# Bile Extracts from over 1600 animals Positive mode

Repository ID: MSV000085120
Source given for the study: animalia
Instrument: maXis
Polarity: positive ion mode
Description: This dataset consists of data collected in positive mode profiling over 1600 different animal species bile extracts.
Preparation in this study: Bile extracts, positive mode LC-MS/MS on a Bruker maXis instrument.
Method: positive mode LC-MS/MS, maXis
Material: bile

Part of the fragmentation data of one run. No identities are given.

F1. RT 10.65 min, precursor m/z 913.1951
134.9914 2
158.9679 4
200.9521 5
226.9518 32
243.9255 3
300.0696 3
336.9301 5
352.9013 3
362.9306 5
420.8908 3
430.9055 4
447.9000 4
587.5244 3
913.1896 100

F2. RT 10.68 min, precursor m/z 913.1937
135.0026 1
158.9654 1
200.9494 1
216.9194 1
226.9496 6
243.9488 1
270.9734 1
285.0159 1
294.9442 1
336.9295 1
355.0667 1
362.9235 2
911.6817 1
913.1953 100

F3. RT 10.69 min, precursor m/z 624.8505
158.9607 17
200.9512 18
216.9005 14
216.9220 22
218.9220 9
226.9523 35
341.3516 6
393.9641 7
477.9804 10
540.0045 16
621.9494 13
622.0291 100
623.0054 12
623.0357 17

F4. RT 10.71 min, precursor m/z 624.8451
135.0034 9
158.9634 24
200.9494 11
216.9229 31
218.9186 5
226.9513 32
301.1440 5
393.9659 5
413.9827 6
477.9919 12
540.0019 10
557.9770 6
622.0319 100
623.0356 24

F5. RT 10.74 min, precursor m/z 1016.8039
158.9670 32
200.9469 30
226.9513 100
270.9758 19
271.9776 11
294.9309 12
336.9220 41
362.9271 16
404.9091 26
430.9197 15
472.9019 27
474.9446 10
540.8844 12
608.8771 13

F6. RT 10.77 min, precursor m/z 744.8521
135.0054 8
158.9658 17
200.9507 100
226.9499 54
265.9568 10
268.9284 10
270.9740 51
336.9268 83
362.9303 10
404.9132 28
406.9453 10
472.8912 15
472.9331 11
474.9401 8

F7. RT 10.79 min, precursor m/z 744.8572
135.0043 14
158.9693 16
200.9069 6
200.9523 100
216.9085 7
226.9515 30
227.9384 6
268.9344 6
270.9804 19
294.9445 11
336.8961 12
336.9343 24
404.9145 6
742.5817 6

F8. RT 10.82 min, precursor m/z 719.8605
135.0024 7
158.9396 9
158.9652 36
174.9517 8
200.9534 14
226.9195 15
226.9522 100
242.9303 9
243.9362 15
244.9693 10
310.9323 9
312.9942 7
336.9278 8
362.9234 8

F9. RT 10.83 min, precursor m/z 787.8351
135.0010 7
158.9655 36
200.9502 20
216.9199 10
226.9492 100
243.9325 19
270.9728 18
294.9386 8
310.9200 11
362.9154 10
378.9142 11
430.9221 8
446.9086 9
447.9056 10

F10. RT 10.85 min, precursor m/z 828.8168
158.9632 15
200.9546 7
216.9230 37
218.9201 11
226.9506 100
270.9703 9
294.9381 12
336.9205 7
352.8950 19
362.9228 16
420.8842 17
422.8810 7
430.9072 9
488.8790 8

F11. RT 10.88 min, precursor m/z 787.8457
158.9654 21
175.9465 6
200.9516 18
226.9506 100
242.9357 7
243.9440 15
244.9790 7
270.9804 11
294.9408 10
312.0356 6
362.9165 10
378.9227 5
430.9120 12
447.9061 6

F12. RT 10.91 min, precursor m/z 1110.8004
158.9645 10
226.9546 100
294.9354 10
362.8732 7
362.9229 54
404.9196 7
430.9134 80
498.8997 42
566.8846 30
634.8716 20
702.8237 13
702.8760 12
770.8475 12
838.8307 11

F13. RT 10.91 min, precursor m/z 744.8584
135.0026 8
158.9654 16
200.9525 100
216.9090 8
226.9527 54
265.9624 8
270.9076 8
270.9813 50
336.9257 67
362.9139 9
404.8708 9
404.9068 12
430.9142 9
474.9385 10

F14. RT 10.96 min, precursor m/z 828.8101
158.9655 17
200.9499 6
216.9211 24
218.9183 10
226.9505 100
270.9692 8
284.9183 5
294.9388 10
352.8876 11
362.9335 20
420.8857 6
422.8938 9
430.8501 5
430.9088 13

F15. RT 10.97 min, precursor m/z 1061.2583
158.9634 9
226.9525 100
270.9795 12
336.9230 8
362.9286 15
430.9129 30
498.8900 7
515.8833 6
582.8569 8
583.8879 8
702.8640 7
1059.1597 15
1059.2618 42
1061.2563 40

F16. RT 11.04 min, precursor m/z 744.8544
135.0013 21
158.9629 14
200.9524 100
226.9144 7
226.9497 59
265.9614 7
269.9754 12
270.9349 8
270.9757 53
294.9378 9
336.9268 22
362.9213 8
404.9187 18
472.8800 10

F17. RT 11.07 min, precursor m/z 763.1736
158.9657 5
167.0523 4
200.9486 4
216.9234 7
226.9479 19
239.0957 5
299.0610 10
300.0606 7
301.0563 7
355.0659 3
360.0179 4
417.0323 3
420.8734 3
763.1760 100

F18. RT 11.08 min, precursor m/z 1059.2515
134.9913 8
158.9660 23
226.9492 100
270.9807 9
294.9268 10
312.0389 9
362.9275 26
430.9080 15
447.9130 20
498.9113 11
516.9257 9
583.8696 9
584.8950 8
1059.2533 64

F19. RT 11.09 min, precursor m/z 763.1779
167.0524 5
216.9222 4
225.0412 3
226.9520 14
239.0944 4
240.0963 4
241.0936 3
299.0637 6
300.0628 5
301.0612 3
359.0299 5
360.0215 3
361.0244 2
763.1785 100

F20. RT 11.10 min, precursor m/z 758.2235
167.0544 41
225.0388 31
226.9485 27
239.0949 43
240.0960 14
299.0605 100
300.0626 29
301.0620 15
344.9789 16
355.0649 25
359.0244 48
360.0305 18
415.0344 29
429.0816 20

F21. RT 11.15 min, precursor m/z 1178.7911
158.9641 16
226.9507 100
294.9394 15
362.8674 10
362.9257 59
430.9041 47
498.8946 30
566.8851 47
634.8567 20
634.8998 18
702.8335 12
702.8835 14
770.8341 14
838.8439 11

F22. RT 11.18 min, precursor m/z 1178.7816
158.9631 22
226.9514 87
270.9753 10
362.9277 45
430.9120 100
431.9065 12
498.8458 19
498.8981 50
566.8846 41
634.8694 48
702.8604 17
770.8217 16
838.7576 15
838.8430 18

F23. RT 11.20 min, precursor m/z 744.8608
132.9884 7
135.0048 26
158.9605 24
200.9519 100
201.9634 9
226.8985 7
226.9503 55
265.9612 7
268.9670 7
269.9943 8
270.9798 37
294.9508 8
336.9258 44
404.9086 8

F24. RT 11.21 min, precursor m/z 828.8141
158.9583 17
200.9492 22
216.9250 31
218.9223 13
226.9532 100
270.9661 11
284.9163 11
294.9434 13
352.8693 15
352.8996 17
362.9238 13
420.8809 19
430.9149 13
763.1821 12

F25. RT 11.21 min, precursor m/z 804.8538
134.9992 7
158.9689 14
200.9574 6
226.9505 100
227.9548 6
243.9454 4
270.9689 5
270.9863 5
299.0590 7
325.9956 4
329.2402 5
359.0230 8
362.9271 14
430.9173 15

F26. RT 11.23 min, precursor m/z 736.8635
158.9615 17
200.9545 10
226.9526 100
227.9451 5
270.9754 14
294.9336 11
327.0058 5
362.8802 6
362.9242 19
363.9154 7
394.8988 5
430.9086 23
464.8618 5
498.8829 9

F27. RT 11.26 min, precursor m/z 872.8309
135.0016 10
158.9671 19
226.9510 100
227.9460 9
228.9580 6
243.9282 5
269.9973 5
270.9702 5
294.9388 15
362.9239 36
430.8799 14
430.9179 14
498.8919 7
566.8828 7

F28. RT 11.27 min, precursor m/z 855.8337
158.9579 26
175.9497 10
226.9493 100
243.9044 10
243.9390 11
294.9383 13
311.9272 14
354.9838 9
362.9232 33
378.9122 13
430.9027 18
446.9146 11
447.8757 10
447.9094 21

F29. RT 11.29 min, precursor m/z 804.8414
120.9824 5
158.9638 18
200.9468 11
226.9007 4
226.9500 100
227.9442 4
228.9483 4
270.9637 5
294.9381 3
311.9241 4
362.9194 21
430.9120 14
431.9223 4
498.9067 4

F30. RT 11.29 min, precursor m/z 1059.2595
134.0204 7
158.9612 32
226.9513 100
362.9257 46
379.8695 10
379.9108 8
430.8865 8
430.9157 28
446.8976 11
447.8915 20
465.2226 10
515.8962 12
651.8567 11
1059.2450 46

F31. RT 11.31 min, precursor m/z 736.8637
158.9643 19
200.9561 5
226.9508 100
227.9556 6
270.9711 4
294.9071 6
294.9354 18
299.1269 5
362.9217 27
396.8644 4
430.8589 5
430.9043 9
498.9131 9
566.8857 5

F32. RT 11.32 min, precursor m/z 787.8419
135.0047 7
158.9634 34
226.9520 100
243.9427 23
244.9749 11
270.9775 6
312.0448 12
362.9220 9
378.9259 7
379.9171 8
404.9149 6
430.8659 6
430.9160 9
448.9452 6

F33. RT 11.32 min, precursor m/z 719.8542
134.9991 7
158.9623 31
176.0665 20
191.9733 7
200.9500 9
226.9521 100
227.9516 9
228.9503 6
243.9408 18
244.9740 8
244.9962 7
270.9719 7
310.9188 7
312.0372 15

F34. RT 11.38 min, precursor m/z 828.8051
135.0025 15
158.9634 20
200.9479 15
216.9218 24
226.9505 100
227.9534 9
243.9442 9
269.9818 7
270.9624 11
294.9333 9
352.8994 18
362.9199 12
420.8921 8
430.9232 12

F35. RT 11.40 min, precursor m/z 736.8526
158.9641 20
226.9509 100
227.9624 4
270.9380 3
270.9859 4
294.9366 13
356.9529 3
362.9170 27
430.9164 16
498.8888 5
566.8815 4

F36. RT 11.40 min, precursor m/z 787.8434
129.9879 6
158.9650 39
176.0680 8
200.9493 13
226.9487 100
227.9512 11
243.9446 10
244.9714 8
294.9317 14
312.0334 10
336.9170 11
362.9097 16
430.9147 7
447.9117 10

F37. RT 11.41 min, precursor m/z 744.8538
134.9806 5
135.0024 28
158.9624 17
200.9514 100
226.9061 7
226.9503 51
252.9730 5
265.9756 5
268.9426 10
269.9940 8
270.9318 6
270.9763 48
336.9192 16
404.9012 5

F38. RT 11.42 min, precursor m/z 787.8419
158.9618 25
176.0688 10
200.9576 9
226.9489 100
227.9545 10
243.9395 17
270.9709 7
294.9369 10
312.0424 14
362.8986 9
362.9271 12
379.9129 8
430.9117 9
447.9139 12

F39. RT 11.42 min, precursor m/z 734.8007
134.0232 3
134.9901 3
158.9644 40
200.9523 4
226.8877 3
226.9506 100
227.9545 4
228.9493 5
270.9695 6
271.1553 4
294.9363 5
362.9230 12
430.9182 10
498.8938 3

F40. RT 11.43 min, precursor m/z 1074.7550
158.9357 10
158.9617 8
200.9513 8
226.9495 100
255.9884 6
260.9553 6
270.9843 10
294.9407 8
362.9200 32
430.9090 32
431.9362 9
498.8972 11
634.8798 7
838.7869 6

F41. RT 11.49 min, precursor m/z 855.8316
158.9640 19
226.9494 100
243.9362 22
270.9720 16
298.0425 11
312.0019 8
312.0251 11
314.9899 9
336.9294 9
362.9223 24
379.8947 8
380.9486 9
430.9065 24
447.8956 13

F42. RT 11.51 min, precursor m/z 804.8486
158.9583 6
226.9506 100
270.9735 5
294.9407 8
362.7712 4
362.9177 31
430.8274 6
430.9081 24
431.9181 5
498.8951 8
566.9020 6
634.8307 4
670.6078 9
671.6268 4

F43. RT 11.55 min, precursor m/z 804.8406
158.9614 7
226.9508 100
270.9704 7
294.9392 12
362.9281 25
430.8750 7
430.9123 26
437.1969 7
498.8939 10
634.8766 5
670.6134 9
671.5342 6
671.6114 5
702.8375 4

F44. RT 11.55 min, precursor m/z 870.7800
134.9998 4
158.9607 18
226.9011 5
226.9502 100
227.9452 5
256.9426 4
270.9899 4
294.9380 24
336.9324 5
362.8532 4
362.9210 27
430.9089 20
437.2265 4
465.2134 4

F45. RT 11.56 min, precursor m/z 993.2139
158.9623 6
226.9493 45
270.9725 6
362.9234 7
430.9048 7
447.9109 6
583.8866 5
988.1966 9
989.2194 86
989.9830 7
990.0723 11
990.2120 100
991.2101 51
993.2057 10

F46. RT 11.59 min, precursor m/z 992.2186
226.9492 41
243.9351 6
294.9392 7
362.9277 9
430.9138 12
447.8979 7
498.9042 5
583.8672 6
987.2102 7
988.0947 10
988.2166 64
989.2154 100
990.2182 84
992.2120 17

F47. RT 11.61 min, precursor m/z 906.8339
158.9642 12
226.9510 100
227.9544 4
228.9498 4
294.9355 13
362.9251 34
363.9233 4
430.9133 24
498.8986 9
566.8871 3

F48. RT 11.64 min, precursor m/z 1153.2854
158.9627 18
226.9492 65
270.9747 18
362.9283 27
404.9009 12
406.9547 17
430.9101 22
472.9015 16
474.9428 16
608.8672 15
610.8956 12
1151.1920 20
1151.2924 63
1153.2896 100

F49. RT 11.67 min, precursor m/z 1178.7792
158.9649 18
226.9509 90
294.9427 18
362.9250 88
430.8346 22
430.9112 100
498.9035 56
566.8800 47
567.9067 12
634.8755 64
702.8605 42
770.8574 24
838.8314 24
906.8499 15

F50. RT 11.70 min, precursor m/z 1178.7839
158.9668 26
226.9532 66
294.9405 18
362.9229 58
430.9114 100
498.8353 9
498.9036 65
566.8083 10
566.8873 46
634.8773 51
702.8682 31
770.8393 21
906.8176 10
906.8712 12

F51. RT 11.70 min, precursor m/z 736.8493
158.9644 15
200.9342 3
200.9533 4
226.9505 100
260.9334 6
294.9344 13
327.2101 4
362.8298 4
362.9312 18
430.9093 20
437.1693 4
670.5677 4
670.6180 6
671.6142 4

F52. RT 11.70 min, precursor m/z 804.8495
158.9626 10
216.9228 4
226.9488 100
228.9702 4
260.9434 4
294.8974 5
294.9418 10
301.1433 6
352.9676 4
362.9253 32
363.9431 4
430.9152 21
498.9009 4
566.8834 6

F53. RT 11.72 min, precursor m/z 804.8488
135.0030 4
158.9656 14
226.9513 100
256.9738 4
270.9793 8
294.9299 7
362.9283 24
392.8883 4
399.0974 4
430.8367 5
430.9231 14
498.9124 9
566.8962 6
670.5681 4

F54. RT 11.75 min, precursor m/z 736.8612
135.0012 11
158.9625 28
200.9567 5
226.9503 100
227.9415 4
244.9762 7
268.9517 5
294.8765 6
294.9368 9
362.9259 17
397.9179 5
430.8988 9
430.9405 6
670.6028 4

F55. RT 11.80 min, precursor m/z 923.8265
158.9698 16
200.9453 8
226.9505 100
243.9426 16
270.9793 12
311.9251 9
312.0450 8
312.9286 7
362.9262 32
363.9316 9
379.9041 8
430.9099 13
447.8957 8
516.9025 6

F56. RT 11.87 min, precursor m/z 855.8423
158.9511 12
176.0714 13
177.0465 6
200.9421 6
226.9522 100
227.9550 8
243.9321 23
244.9661 7
311.0088 6
312.0345 13
315.0125 6
362.9265 16
379.9162 9
447.9081 10

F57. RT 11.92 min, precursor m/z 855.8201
107.9580 8
135.0059 9
158.9628 42
216.9166 12
226.9498 100
243.9387 21
294.9417 12
311.9197 11
312.0455 21
362.9219 27
379.9212 10
430.9165 14
447.9039 24
498.9116 9

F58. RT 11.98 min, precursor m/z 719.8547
135.0002 11
158.9633 33
176.0679 9
200.9517 12
226.9501 100
243.9392 49
244.9804 9
294.9405 8
311.9189 13
312.0081 9
312.0472 9
362.9189 8
430.9115 8
438.1918 9

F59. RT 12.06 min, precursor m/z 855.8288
158.9615 19
200.9598 7
226.9507 100
243.9343 36
294.9389 18
311.0012 6
362.9039 9
362.9338 20
378.9151 8
379.8460 6
379.8986 7
430.9081 15
447.9006 11
702.8455 7

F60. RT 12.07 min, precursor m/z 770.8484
158.9637 21
226.9499 100
294.9360 5
362.9218 13
430.9062 5
